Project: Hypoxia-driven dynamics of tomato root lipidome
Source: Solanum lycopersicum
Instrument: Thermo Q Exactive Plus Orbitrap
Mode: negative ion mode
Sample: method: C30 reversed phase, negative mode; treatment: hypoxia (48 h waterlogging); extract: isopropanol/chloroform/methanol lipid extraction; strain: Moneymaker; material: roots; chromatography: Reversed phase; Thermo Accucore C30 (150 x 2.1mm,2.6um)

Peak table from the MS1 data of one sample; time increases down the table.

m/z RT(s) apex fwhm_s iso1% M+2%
174.0400 66 6.7e5 10 - -
553.1751 68 5.1e6 8 35 11
325.2023 68 1.5e6 13 18 -
239.0714 68 1.4e6 8 - -
253.1447 68 1.2e6 13 15 -
287.1503 68 1.1e6 14 17 -
421.2084 68 7.2e5 10 - -
223.1337 69 2.5e7 6 13 1
309.1711 69 2.7e6 8 19 -
687.3755 69 2.5e6 6 38 -
269.1397 69 1.4e6 10 15 -
393.1923 69 1.1e6 8 - -
193.0864 69 1.1e6 8 - -
141.0910 69 8.8e5 8 - -
345.1558 69 8.0e5 8 19 -
319.1765 69 7.7e5 6 - -
283.1554 69 6.4e5 16 - -
293.1762 71 7.2e7 6 19 2
329.1610 71 6.3e6 10 18 -
407.1690 71 4.2e6 6 22 -
236.1054 71 3.0e6 6 - -
587.3595 71 3.0e6 6 32 -
187.1333 71 2.9e6 8 12 -
221.1543 71 2.4e6 6 18 -
339.1815 71 2.4e6 6 23 -
387.2868 71 1.8e6 6 22 -
309.2074 71 1.7e6 14 21 -
561.3439 71 1.5e6 6 - -
223.1700 71 1.4e6 8 19 -
220.1464 71 1.3e6 6 - -
313.1660 71 1.1e6 10 16 -
453.1590 71 1.1e6 6 - -
329.1526 71 1.1e6 5 - -
393.1017 71 8.3e5 6 26 -
331.1765 71 8.2e5 10 14 63
251.1653 71 7.2e5 10 14 -
438.0989 71 7.1e5 8 - -
265.1480 73 5.1e7 6 13 4
116.9058 73 1.8e7 8 1 104
239.1288 73 1.1e7 8 15 -
120.8999 73 6.2e6 6 - -
311.2231 73 2.4e6 13 27 -
297.1532 73 1.2e6 5 12 31
136.8905 73 1.1e6 13 - -
195.1385 73 9.9e5 10 8 -
122.8970 73 7.3e5 8 - -
179.1069 74 6.3e7 18 12 1
225.1130 74 3.6e6 16 14 -
100.9322 74 3.6e6 14 - -
134.8935 74 3.5e6 11 - -
359.2231 74 1.3e6 6 21 -
447.2755 74 5.7e5 8 - -
215.0840 76 6.3e5 8 - -
301.1659 76 6.3e5 11 - -
278.0254 76 6.2e5 16 - -
267.1604 77 1.5e7 26 17 2
174.9553 77 1.0e6 128 - -
554.1701 81 9.7e5 22 30 9
555.1539 81 7.0e5 27 35 -
440.1928 82 3.7e6 27 23 4
508.1801 82 2.5e6 10 23 4
394.1872 82 2.1e6 27 21 -
509.1641 82 8.1e5 29 25 -
142.9279 85 7.2e5 19 - -
309.1745 87 9.9e5 10 19 -
117.9350 89 7.3e5 27 - -
359.2079 90 1.4e6 22 21 -
237.1495 90 7.3e5 21 19 -
117.9178 90 6.7e5 21 - -
257.0488 92 8.4e5 18 9 -
117.9178 98 7.6e5 8 - -
134.8935 100 3.6e6 22 - -
136.8905 100 1.1e6 32 - -
117.9350 100 8.2e5 19 - -
441.1769 101 1.1e6 30 28 -
116.9196 103 3.0e6 67 - -
159.9747 103 1.8e6 49 - -
156.9801 103 8.0e5 62 4 13
100.9246 105 6.7e5 24 - -
193.9260 106 4.9e6 547 - -
192.9282 106 3.3e6 490 - -
205.8392 106 3.2e6 6 - -
207.8363 106 2.9e6 6 - -
215.8681 106 2.4e6 6 - -
190.9278 106 2.2e6 6 - -
197.8073 106 2.1e6 6 - -
195.8102 106 1.6e6 6 - -
217.8652 106 1.5e6 6 - -
149.9358 106 1.5e6 382 - -
194.9237 106 1.3e6 459 - -
231.9315 106 1.2e6 6 - -
199.8044 106 1.1e6 6 - -
311.1690 106 1.0e6 34 - -
225.8970 106 1.0e6 6 - -
209.8334 106 9.5e5 6 - -
235.9259 106 8.7e5 10 - -
160.8410 106 7.1e5 11 - -
162.8381 106 6.6e5 10 - -
100.9322 109 6.0e6 35 - -
233.1545 109 2.9e6 21 15 1
145.9225 109 2.2e6 320 - -
113.9249 109 1.4e6 70 - -
101.9323 109 7.7e5 297 8 -
293.1796 111 5.6e6 11 15 4
325.1845 111 7.5e5 38 - -
115.9194 113 2.6e7 471 - -
116.9272 113 1.3e7 183 0 10
132.9222 113 8.3e6 531 0 3
117.9273 113 1.5e6 476 8 11
159.9746 113 1.4e6 6 - -
133.9224 113 1.0e6 107 - -
117.9350 113 9.0e5 59 - -
100.9245 113 5.9e5 8 9 -
100.9322 114 5.4e6 13 - -
145.9301 114 1.0e6 246 - -
114.9328 114 7.2e5 234 - -
144.9223 117 1.9e7 212 - -
142.9279 117 9.9e5 78 - -
117.9178 117 7.5e5 22 - -
100.9322 129 4.1e6 6 - -
564.3309 133 1.7e6 30 31 6
117.9178 138 5.7e5 35 - -
189.9204 141 2.0e6 245 - -
476.2784 141 1.9e6 27 26 5
113.9249 149 9.5e5 6 - -
100.9322 151 4.4e6 30 - -
116.9196 151 2.3e6 22 - -
113.9249 157 9.5e5 11 - -
374.3278 161 1.2e6 21 20 4
113.9249 169 8.6e5 6 - -
100.9322 172 4.4e6 14 - -
116.9196 172 2.3e6 16 - -
113.9249 173 1.0e6 13 - -
117.9178 173 5.9e5 16 - -
100.9322 178 4.2e6 8 - -
173.9254 183 9.2e5 123 - -
540.3309 185 3.3e6 29 32 6
100.9322 186 4.2e6 8 - -
293.1761 189 7.5e5 82 - -
452.2786 193 4.0e6 26 23 4
116.9196 193 2.5e6 34 - -
142.9279 193 8.3e5 32 2 -
133.9224 193 8.0e5 85 - -
117.9178 193 6.2e5 13 - -
113.9249 194 1.0e6 13 - -
117.9350 199 7.7e5 34 - -
573.3905 201 2.7e6 30 31 7
100.9322 205 4.0e6 13 - -
485.3381 210 5.0e6 26 26 4
321.2107 215 6.6e5 13 21 8
219.1750 217 2.5e7 18 17 1
265.1811 217 9.2e5 18 21 -
554.3465 220 9.8e5 27 26 7
466.2940 232 8.1e5 28 32 -
113.9249 234 9.8e5 15 - -
100.9322 235 4.1e6 19 - -
116.9196 235 2.2e6 25 - -
142.9279 237 7.9e5 39 - -
113.9249 241 9.6e5 5 - -
116.9196 242 2.3e6 13 8 -
199.8504 242 7.4e5 240 - -
117.9178 243 6.2e5 20 - -
117.9350 250 8.1e5 12 - -
422.1406 258 1.0e6 20 25 5
113.9249 258 9.9e5 63 - -
377.1428 258 6.0e5 20 - -
271.2282 262 8.4e5 26 18 -
133.9223 273 6.4e5 8 - -
134.8934 283 1.9e6 32 - -
136.8904 283 5.9e5 19 - -
100.9322 289 4.4e6 18 - -
133.9224 293 6.9e5 18 - -
100.9322 301 4.3e6 10 - -
100.9322 307 4.0e6 5 - -
142.9278 313 8.0e5 208 - -
100.9322 314 4.4e6 13 - -
100.9322 331 5.0e6 11 - -
116.9196 331 2.4e6 71 - -
156.9800 331 1.3e6 25 4 13
158.9744 333 2.5e7 28 3 3
159.9746 333 3.0e6 28 10 -
258.9008 333 1.7e6 355 - -
379.1584 333 1.6e6 10 23 3
113.9249 333 1.1e6 37 - -
117.9177 333 6.2e5 48 - -
279.2330 333 5.9e5 19 22 -
112.9842 335 2.1e7 35 - -
424.1561 335 2.0e6 20 27 4
133.9224 343 7.8e5 61 - -
112.9842 347 1.6e7 54 - -
144.9223 347 1.5e7 218 - -
116.9272 347 1.1e7 200 - -
100.9322 347 4.7e6 46 - -
116.9196 347 2.4e6 134 8 -
117.9350 347 1.0e6 135 - -
303.8985 359 7.6e5 60 - -
113.9249 366 9.1e5 23 - -
100.9322 393 4.1e6 16 - -
112.9842 401 2.2e7 51 2 -
158.9744 407 2.5e7 37 3 3
100.9322 407 4.0e6 13 - -
159.9746 407 2.7e6 39 10 1
355.1584 407 2.2e6 18 18 3
400.1559 407 2.0e6 18 25 4
156.9800 407 1.3e6 37 - -
113.9249 423 9.6e5 14 - -
499.3642 423 5.8e5 23 30 8
426.1717 426 1.1e6 18 28 -
381.1740 426 6.8e5 17 19 -
212.9103 434 1.7e6 203 - -
133.9224 434 7.3e5 85 - -
117.9177 435 5.8e5 40 - -
100.9322 438 4.4e6 13 - -
508.3408 440 6.1e5 11 26 6
112.9842 458 2.2e7 21 - -
113.9249 458 1.0e6 26 - -
149.9358 458 9.5e5 309 - -
133.9226 467 7.3e5 21 - -
200.8582 470 8.8e5 355 - -
113.9249 476 9.3e5 12 - -
100.9322 486 4.4e6 32 - -
113.9249 486 9.6e5 14 - -
133.9223 486 7.6e5 31 - -
142.9278 486 7.3e5 69 - -
101.9323 486 6.0e5 237 - -
116.9271 487 1.1e7 150 - -
116.9196 494 2.2e6 72 - -
112.9842 501 1.9e7 40 - -
792.4823 501 6.7e5 17 48 14
669.4587 520 8.3e5 17 40 10
112.9842 531 2.3e7 32 2 -
428.1871 531 9.7e5 13 - -
113.9249 534 8.9e5 83 - -
133.9223 534 7.0e5 33 - -
100.9322 536 4.3e6 16 - -
383.1896 538 9.5e5 13 18 -
624.4248 549 5.9e5 17 35 8
100.9322 556 3.5e6 31 - -
794.4981 562 1.7e6 13 42 13
536.3722 565 3.5e6 14 30 5
736.4927 565 1.6e6 8 41 12
789.4798 567 7.9e5 13 53 15
409.3113 570 5.5e6 11 29 4
100.9322 580 3.7e6 22 - -
706.4455 581 1.0e6 14 44 11
791.4956 598 1.1e6 8 45 15
117.9350 600 1.2e6 213 - -
142.9278 600 6.3e5 64 - -
112.9842 602 2.4e7 66 - -
116.9196 602 2.0e6 71 - -
133.9223 602 6.7e5 59 - -
822.5292 614 7.0e6 15 47 14
855.5029 617 1.7e6 16 52 15
981.5791 618 3.7e6 15 58 19
738.5082 624 3.6e6 17 43 11
550.3879 626 1.1e6 15 29 7
134.8934 626 6.4e5 31 - -
100.9322 631 3.3e6 15 - -
112.9842 634 2.3e7 32 2 1
734.4770 637 6.4e6 11 43 10
355.3219 637 2.5e6 13 24 3
100.9322 644 3.9e6 13 - -
212.9103 644 1.5e6 52 - -
258.9007 645 1.0e6 50 - -
767.4871 645 6.6e5 8 42 12
118.9228 647 7.8e5 42 - -
764.4874 647 6.8e5 14 50 17
133.9223 650 6.8e5 34 - -
798.5294 658 1.1e6 16 48 16
100.9322 661 3.8e6 8 - -
113.9875 661 5.8e5 20 - -
116.9196 666 2.0e6 18 - -
112.9842 668 2.6e7 37 - -
786.5296 680 9.7e5 16 45 -
824.5452 682 1.9e7 15 49 14
831.5034 685 7.4e6 8 47 14
857.5189 685 1.7e6 10 53 17
819.5278 687 4.4e6 8 49 15
983.5954 688 1.3e6 7 56 20
117.9350 689 6.0e5 8 - -
564.4037 692 1.8e6 9 30 6
693.4505 692 1.6e6 16 46 10
808.5141 694 1.5e6 9 44 13
112.9842 695 2.2e7 39 - -
100.9322 695 2.7e6 19 - -
212.9104 695 6.3e5 20 - -
786.5298 697 8.7e5 13 52 15
116.9196 699 1.3e6 16 - -
369.3376 705 6.6e5 12 20 3
698.4773 708 6.1e5 17 48 12
736.4928 710 1.9e7 15 45 12
743.4875 714 3.0e6 14 46 12
339.2331 714 9.8e5 56 27 -
766.5030 715 9.2e5 14 45 13
158.9745 722 2.0e7 36 - -
159.9746 722 2.3e6 36 - -
845.5189 725 2.3e6 16 52 16
758.5427 726 2.3e7 16 47 12
872.5201 726 3.6e6 16 57 23
712.5350 726 1.3e6 16 47 15
826.5303 726 1.3e6 17 47 13
117.9350 729 1.1e6 21 - -
156.9800 729 1.0e6 36 - -
159.9778 729 6.7e5 34 - -
115.9194 732 1.5e7 36 0 3
116.9272 732 8.8e6 19 - -
132.9222 732 5.1e6 36 - -
116.9196 734 1.8e6 37 8 14
145.9225 734 1.1e6 33 12 -
117.9350 734 1.1e6 13 - -
113.9249 734 7.9e5 36 - -
189.9204 734 6.9e5 19 - -
144.9223 736 9.6e6 35 1 1
100.9322 736 3.6e6 25 - -
258.9008 739 8.0e5 14 - -
112.9842 740 2.5e7 23 2 -
117.9273 740 1.0e6 36 8 8
118.9229 740 6.3e5 16 - -
116.9272 742 8.8e6 6 - -
686.4771 742 1.2e6 16 40 10
212.9104 742 1.1e6 16 - -
133.9224 742 6.4e5 36 - -
817.5147 744 1.0e6 13 58 17
788.5453 748 1.5e6 16 - -
757.5030 754 1.1e6 14 42 -
789.5488 754 7.2e5 16 26 -
828.5673 756 3.0e6 17 - -
829.5701 758 6.1e5 15 19 -
826.5608 758 2.2e7 15 49 -
833.5188 758 1.3e7 13 47 14
800.5452 759 7.2e6 15 50 14
821.5430 764 2.0e6 8 49 15
742.5481 764 1.1e6 10 49 12
985.6108 764 1.1e6 8 60 22
810.5297 765 2.2e6 16 49 14
959.5952 765 1.1e6 9 50 19
695.4661 767 1.6e6 24 42 11
100.9322 767 1.3e6 17 - -
784.5139 767 6.9e5 15 49 14
116.9195 767 5.8e5 22 - -
669.4506 769 6.2e5 21 51 10
772.5584 771 3.8e6 11 47 13
758.4981 771 7.6e5 11 43 10
886.5357 771 6.8e5 8 57 21
859.5344 773 6.2e5 13 49 15
788.5452 774 1.3e6 14 49 14
383.3532 775 3.3e6 13 25 4
100.9322 775 1.6e6 21 - -
134.8934 780 6.9e5 7 - -
700.4928 788 1.2e6 16 43 12
738.5084 791 2.7e7 13 47 12
745.5028 791 7.5e6 11 44 12
712.4927 792 9.9e6 13 44 10
742.5024 792 8.9e5 11 43 11
100.9322 793 1.4e6 5 - -
782.6383 794 9.5e5 12 51 14
753.5420 796 7.0e5 8 40 12
840.5764 800 1.6e6 11 53 15
847.5344 802 5.8e6 12 47 13
814.5609 804 4.6e6 14 49 13
700.4928 808 1.9e6 12 46 11
859.5346 808 7.3e5 12 50 18
740.5469 815 3.3e6 14 45 11
116.9196 816 1.2e6 27 7 -
158.9745 818 1.4e7 27 3 3
159.9746 818 1.6e6 25 10 -
156.9800 818 7.5e5 25 4 6
112.9842 821 2.6e7 34 2 1
144.9223 821 7.1e6 25 1 1
100.9322 821 2.9e6 25 - -
116.9196 821 1.2e6 11 7 29
117.9350 821 9.2e5 22 - -
212.9104 821 8.2e5 21 - -
115.9194 823 1.1e7 36 - -
116.9272 823 6.9e6 27 0 5
132.9222 823 3.8e6 36 - -
145.9225 823 8.1e5 24 11 -
117.9273 823 7.8e5 36 - -
113.9249 823 5.7e5 25 - -
752.5240 826 7.4e5 12 49 13
759.5187 827 1.8e6 16 47 13
726.5086 838 1.7e6 15 45 12
802.5610 839 2.4e7 14 48 -
805.5701 839 6.5e5 13 16 3
823.5583 845 2.2e6 10 51 14
688.4925 845 5.9e5 10 34 7
961.6109 846 2.3e6 9 52 20
786.5298 846 2.2e6 13 48 12
112.9842 848 1.3e7 4 - -
100.9322 850 8.5e5 11 - -
828.5764 852 8.7e6 12 50 14
835.5347 852 1.1e6 11 48 16
790.5610 852 5.8e5 13 52 15
575.5387 854 1.4e7 12 39 8
574.5326 854 9.3e5 13 - -
643.5263 855 2.7e6 13 38 9
689.5166 855 9.3e5 15 49 14
116.9195 856 7.5e5 21 - -
671.4663 859 1.6e6 23 39 9
116.9272 861 4.3e6 20 0 5
